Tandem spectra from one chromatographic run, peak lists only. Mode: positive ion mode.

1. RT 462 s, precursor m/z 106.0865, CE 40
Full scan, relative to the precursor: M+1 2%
58.0658 100
106.0867 42
60.5713 31
89.1882 30
64.1957 29
66.8338 29

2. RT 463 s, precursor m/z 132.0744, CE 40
86.0970 100
69.0705 17

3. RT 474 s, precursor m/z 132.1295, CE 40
86.0970 100
69.0705 16

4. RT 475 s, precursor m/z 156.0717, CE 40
60.0573 100
109.0636 88
138.0485 64
63.0181 61
107.0658 21
156.0720 18
91.0402 8
77.0280 6
78.0678 5
58.0659 4

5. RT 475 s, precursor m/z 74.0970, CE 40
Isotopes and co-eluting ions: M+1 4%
74.0971 100
66.6138 3

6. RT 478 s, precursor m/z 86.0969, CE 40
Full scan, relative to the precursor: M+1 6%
70.0658 100
77.2943 7

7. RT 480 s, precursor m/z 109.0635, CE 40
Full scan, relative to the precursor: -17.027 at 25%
63.0180 100
60.0574 46
52.2594 10
50.2214 9
51.4797 9
69.8122 8
86.9157 8

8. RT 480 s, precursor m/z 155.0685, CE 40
59.0540 100
137.0456 81
108.0602 81
63.0181 76
108.0673 54
60.0572 53
59.0603 48
138.0487 35
62.0150 29
112.9790 25
67.0552 23
110.0303 23
86.0344 23
114.8712 22

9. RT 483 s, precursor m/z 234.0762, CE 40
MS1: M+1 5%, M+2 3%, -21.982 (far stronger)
234.0757 100
218.7504 81
144.9937 68
64.8870 21
225.7533 20
125.8341 19

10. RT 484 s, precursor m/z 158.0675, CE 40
60.0573 100
58.0660 90
111.0590 88
140.0448 75
133.8370 62

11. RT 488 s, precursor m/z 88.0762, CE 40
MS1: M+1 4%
71.0691 100

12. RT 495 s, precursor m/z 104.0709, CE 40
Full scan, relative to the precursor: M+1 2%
86.0605 100
78.2665 74
101.4154 68
53.6969 68
98.5337 67
82.5063 67
50.2605 66
86.3118 62
87.1842 61
74.6286 59

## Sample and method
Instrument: Thermo Q Exactive Orbitrap
Study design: Cell culture medium (DMEM with 10% fetal bovine serum) was treated with or without hydrogen peroxide to find catabolic products of tryptophan. The metabolomes of treated and untreated medium were compared by untargeted LC-MS.
Material: DMEM with 10% fetal bovine serum
Run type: medium control
Sample: chromatography: HILIC; SeQuant ZIC-pHILIC 5um polymer, 150x2.1mm; group: DON
Study: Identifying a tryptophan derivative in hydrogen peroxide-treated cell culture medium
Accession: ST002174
